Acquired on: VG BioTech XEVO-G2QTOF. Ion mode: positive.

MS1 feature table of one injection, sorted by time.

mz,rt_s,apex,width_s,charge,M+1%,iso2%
161.135,358,2.3e2,17,-,-,-
583.217,358,1.6e2,12,-,-,-
178.057,358,1.3e2,12,-,-,-
303.228,359,3.3e2,12,-,-,-
457.292,359,3.1e2,10,-,-,-
433.245,359,2.7e2,8,-,-,-
536.285,359,2.6e2,5,-,-,-
405.283,359,6.5e2,9,-,-,-
733.396,359,2.9e2,5,-,-,-
110.020,359,1.6e2,2,-,-,-
465.258,359,1.3e2,13,-,-,-
611.291,359,1.2e2,7,-,-,-
531.213,360,2.5e2,6,-,-,-
711.378,360,1.5e2,7,-,-,-
625.263,360,1.3e2,6,-,-,-
707.365,360,6.6e2,3,-,-,-
767.391,360,4.0e2,4,-,-,-
112.016,360,2.7e2,7,-,-,-
425.304,361,6.8e2,8,-,-,-
605.238,361,5.8e2,6,-,-,-
550.339,361,5.6e2,3,-,-,-
301.183,361,5.1e2,4,-,-,-
489.272,361,2.7e2,6,-,-,-
608.287,361,1.8e2,8,-,-,-
267.166,361,1.8e2,5,-,-,-
419.153,361,1.7e2,5,-,-,-
231.174,361,1.2e2,5,-,-,-
587.230,362,7.0e2,3,-,-,-
170.089,362,6.8e2,6,-,-,-
303.232,362,6.2e2,7,-,-,-
533.218,362,5.0e2,7,-,-,-
551.291,362,4.7e2,6,-,-,-
437.167,362,3.9e2,3,-,-,-
501.321,362,2.2e2,10,-,-,-
549.335,362,1.8e2,9,-,-,-
541.216,363,7.8e2,6,-,-,-
689.343,363,3.1e2,7,-,-,-
431.221,363,2.6e2,8,-,-,-
546.303,363,2.3e2,7,-,-,-
501.329,363,1.8e2,7,-,-,-
534.291,363,1.6e2,14,-,-,-
169.977,363,1.5e2,12,-,-,-
731.375,363,1.3e2,7,-,-,-
130.967,365,2.8e2,12,-,-,-
471.276,365,2.4e2,6,-,-,-
544.280,365,2.0e2,6,-,-,-
645.401,365,1.9e2,5,-,-,-
560.310,365,1.4e2,4,-,-,-
225.150,365,1.4e2,5,-,-,-
603.360,366,2.5e2,2,-,-,-
321.242,366,2.1e2,5,-,-,-
559.281,366,1.9e2,2,-,-,-
199.146,366,1.6e2,7,-,-,-
273.217,366,1.4e2,5,-,-,-
171.992,366,1.3e2,8,-,-,-
425.157,366,1.3e2,10,-,-,-
535.238,366,6.4e2,3,-,-,-
609.278,366,3.3e2,5,-,-,-
339.102,366,2.8e2,10,-,-,-
689.366,366,2.1e2,6,-,-,-
319.227,366,1.6e2,5,-,-,-
459.298,366,1.3e2,2,-,-,-
110.019,367,2.4e2,8,-,-,-
175.148,367,2.4e2,8,-,-,-
765.377,367,2.0e2,10,-,-,-
153.127,367,1.4e2,5,-,-,-
139.111,367,1.3e2,4,-,-,-
535.291,367,6.5e2,5,-,-,-
455.281,367,2.4e2,2,-,-,-
277.214,367,1.8e2,12,-,-,-
109.029,367,1.5e2,8,-,-,-
227.174,367,1.3e2,2,-,-,-
609.267,367,5.8e2,9,-,-,-
425.166,367,2.9e2,2,-,-,-
571.309,367,2.5e2,3,-,-,-
588.349,367,2.5e2,5,-,-,-
186.957,367,1.6e2,5,-,-,-
151.076,367,1.3e2,4,-,-,-
305.246,368,5.0e2,15,-,-,-
525.274,368,4.0e2,3,-,-,-
749.378,368,3.5e2,3,1,55,-
532.315,368,2.7e2,5,-,-,-
288.244,368,2.6e2,9,-,-,-
1063.429,368,2.5e2,2,-,-,-
625.276,368,1.8e2,12,-,-,-
177.164,368,1.7e2,19,-,-,-
128.949,368,1.6e2,2,-,-,-
547.312,368,1.5e2,2,-,-,-
504.295,368,5.5e2,2,-,-,-
255.193,368,5.4e2,1,-,-,-
467.236,368,5.0e2,5,-,-,-
525.224,368,3.4e2,4,-,-,-
553.251,368,3.3e2,5,-,-,-
121.100,368,2.6e2,4,-,-,-
553.301,368,2.2e2,5,-,-,-
145.051,368,1.9e2,9,-,-,-
395.335,368,1.7e2,4,-,-,-
701.318,368,1.4e2,6,-,-,-
112.018,368,2.8e2,7,-,-,-
616.377,368,2.6e2,5,-,-,-
525.211,368,2.2e2,3,-,-,-
517.276,368,1.8e2,6,-,-,-
525.237,369,3.2e2,4,-,-,-
525.265,369,2.1e2,3,-,-,-
505.284,369,2.0e2,4,-,-,-
119.085,369,2.0e2,3,-,-,-
309.185,369,1.9e2,4,-,-,-
767.386,369,5.2e2,4,1,53,-
219.175,369,4.3e2,8,-,-,-
616.361,369,3.0e2,7,-,-,-
805.340,369,2.9e2,2,-,-,-
784.420,369,2.7e2,4,-,-,-
485.232,369,2.5e2,7,-,-,-
161.131,369,2.3e2,13,-,-,-
533.227,369,2.2e2,3,-,-,-
183.102,369,2.0e2,5,-,-,-
209.153,369,2.0e2,14,-,-,-
415.230,369,1.8e2,3,-,-,-
527.241,369,1.8e2,3,-,-,-
447.211,369,1.4e2,7,-,-,-
147.932,369,1.2e2,12,-,-,-
592.299,369,1.2e2,8,-,-,-
397.128,370,3.1e2,4,-,-,-
597.235,370,2.7e2,2,-,-,-
267.177,370,2.4e2,4,-,-,-
503.276,370,2.0e2,10,-,-,-
536.307,370,1.7e2,3,-,-,-
405.279,370,4.2e2,8,-,-,-
459.306,370,3.1e2,5,-,-,-
270.226,370,2.8e2,12,-,-,-
159.119,370,2.7e2,12,-,-,-
109.101,370,2.6e2,19,-,-,-
221.190,370,2.6e2,3,-,-,-
381.137,370,2.1e2,3,-,-,-
483.231,370,2.0e2,5,-,-,-
569.249,371,7.7e2,4,-,-,-
459.314,371,6.1e2,6,-,-,-
453.260,371,5.0e2,5,-,-,-
433.240,371,2.9e2,11,-,-,-
487.274,371,2.7e2,4,-,-,-
133.101,371,2.3e2,13,-,-,-
537.247,371,2.0e2,5,-,-,-
215.179,371,2.0e2,10,-,-,-
737.336,371,1.9e2,5,-,-,-
345.204,371,1.2e2,6,-,-,-
226.180,372,7.9e2,3,-,-,-
570.251,372,5.9e2,7,-,-,-
227.181,372,2.7e2,6,-,-,-
545.252,372,2.4e2,6,-,-,-
503.265,372,2.1e2,6,-,-,-
235.205,372,1.3e2,7,-,-,-
145.104,372,1.2e2,8,-,-,-
533.219,373,8.0e2,7,-,-,-
535.224,373,5.3e2,5,-,-,-
689.356,373,2.1e2,10,-,-,-
1039.513,375,6.3e2,5,-,-,-
437.267,375,6.0e2,7,1,18,-
1059.534,375,5.1e2,5,-,-,-
439.285,375,4.3e2,8,1,27,-
1053.485,375,2.7e2,8,-,-,-
265.155,375,2.7e2,6,-,-,-
259.207,375,1.2e2,8,-,-,-
151.074,375,1.2e2,7,-,-,-
487.267,376,6.6e2,5,-,-,-
449.230,376,4.7e2,4,-,-,-
365.143,376,3.6e2,13,-,-,-
437.281,376,3.2e2,7,-,-,-
265.163,376,3.0e2,7,-,-,-
107.086,376,1.8e2,11,-,-,-
1021.492,376,1.8e2,7,-,-,-
121.103,376,1.8e2,14,-,-,-
443.180,376,1.5e2,6,-,-,-
163.149,376,1.2e2,9,-,-,-
535.291,376,7.6e2,4,-,-,-
552.227,376,6.1e2,6,-,-,-
421.239,376,4.0e2,4,-,-,-
1055.497,376,4.0e2,5,-,-,-
449.238,376,3.8e2,13,-,-,-
173.132,376,3.2e2,9,-,-,-
243.210,376,3.0e2,5,-,-,-
199.149,376,1.9e2,10,-,-,-
531.199,376,1.3e2,11,-,-,-
431.229,376,1.2e2,4,-,-,-
547.199,377,7.0e2,4,-,-,-
467.242,377,4.1e2,7,-,-,-
231.050,377,3.9e2,27,-,-,-
241.214,377,3.8e2,7,-,-,-
565.212,377,2.5e2,9,-,-,-
249.182,377,2.4e2,7,-,-,-
733.406,377,1.8e2,9,-,-,-
489.258,377,1.7e2,8,-,-,-
145.050,377,1.7e2,7,-,-,-
608.303,377,1.3e2,6,-,-,-
217.158,377,1.3e2,3,-,-,-
113.095,377,1.2e2,3,-,-,-
411.326,378,6.6e2,8,1,43,-
429.340,378,5.2e2,4,-,-,-
505.187,378,5.2e2,7,-,-,-
393.316,378,4.8e2,4,-,-,-
433.232,378,2.5e2,6,-,-,-
